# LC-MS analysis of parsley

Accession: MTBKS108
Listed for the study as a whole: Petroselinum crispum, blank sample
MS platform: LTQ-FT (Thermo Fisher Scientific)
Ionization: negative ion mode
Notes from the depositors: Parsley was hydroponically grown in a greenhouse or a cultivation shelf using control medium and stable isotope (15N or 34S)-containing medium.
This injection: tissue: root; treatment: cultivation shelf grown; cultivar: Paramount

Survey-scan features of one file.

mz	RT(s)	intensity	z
855.2001	3082	3.0e4	1
770.2816	3082	2.1e4	1
584.2649	3086	1.6e4	-
518.0763	3089	7.1e4	1
845.2154	3089	3.1e4	1
657.2395	3089	1.7e4	1
575.2711	3089	1.5e4	1
661.2707	3089	1.5e4	1
814.3008	3089	1.4e4	1
671.2340	3091	2.2e4	1
686.2612	3091	2.2e4	-
951.2925	3091	1.4e4	1
577.1234	3093	4.3e4	1
867.2916	3093	1.9e4	1
549.1616	3095	2.4e4	1
713.2657	3095	1.5e4	1
743.2192	3097	3.8e4	1
708.2917	3097	2.7e4	1
181.0716	3097	1.8e4	-
507.0815	3097	1.5e4	-
979.3102	3100	4.2e4	1
933.3037	3100	2.0e4	1
697.2132	3100	1.5e4	1
487.2548	3102	1.4e4	1
560.1620	3104	3.3e4	1
577.2141	3104	2.5e4	1
691.1511	3106	5.5e4	1
626.2088	3106	2.7e4	1
497.1665	3106	2.5e4	1
469.2291	3106	1.8e4	1
727.2235	3106	1.5e4	1
722.3069	3106	1.3e4	1
919.3438	3109	1.4e4	1
685.3800	3111	3.5e4	1
692.2961	3113	2.5e4	1
664.3021	3113	1.7e4	1
535.2395	3117	5.2e4	1
879.2713	3117	4.1e4	1
509.2393	3117	1.6e4	1
740.2702	3117	1.5e4	1
883.3226	3117	1.5e4	1
555.2446	3119	1.4e4	-
711.1928	3119	1.2e4	1
694.3119	3122	2.1e4	1
711.2289	3122	1.3e4	1
649.1772	3128	7.3e4	1
557.1300	3128	5.7e4	1
901.3329	3128	4.8e4	1
855.3280	3128	3.2e4	1
563.2709	3128	1.8e4	-
537.0919	3130	7.3e4	1
579.3023	3130	2.9e4	1
623.1616	3130	1.6e4	1
887.3164	3135	3.8e4	1
655.2240	3135	1.3e4	-
709.1618	3137	1.2e4	1
413.1452	3139	7.2e4	1
527.2435	3139	2.7e4	1
771.2141	3142	2.7e4	1
649.1983	3142	1.4e4	1
708.2915	3144	2.5e4	-
825.1885	3144	2.3e4	1
583.1669	3144	1.8e4	1
577.2867	3147	3.6e4	1
937.3134	3149	3.3e4	-
495.1870	3149	1.7e4	1
747.2143	3149	1.6e4	1
607.2032	3149	1.5e4	1
1185.3833	3152	2.9e4	1
181.0714	3152	1.9e4	-
695.1825	3154	2.4e4	1
715.1875	3156	6.5e4	1
601.2140	3156	2.5e4	1
685.3800	3159	3.8e4	1
938.3173	3159	1.7e4	-
855.3278	3161	3.7e4	1
683.2419	3161	2.4e4	1
782.3284	3161	1.8e4	1
847.2305	3164	5.7e4	1
833.2509	3164	1.6e4	1
645.1823	3164	1.3e4	2
427.1608	3168	6.6e4	1
473.1663	3168	5.7e4	1
943.3089	3168	5.1e4	1
471.1507	3168	3.0e4	1
534.1464	3168	2.4e4	1
851.3131	3168	2.0e4	1
741.2398	3168	1.9e4	1
639.2506	3168	1.7e4	1
1117.5449	3171	2.0e4	1
1163.5509	3171	1.9e4	1
600.1935	3171	1.9e4	1
599.1982	3171	1.6e4	-
653.2292	3171	1.5e4	1
493.2289	3173	2.9e4	1
685.2582	3173	1.5e4	1
677.2857	3173	1.4e4	1
564.2384	3178	2.0e4	1
641.1875	3178	1.5e4	1
707.3491	3181	3.2e4	1
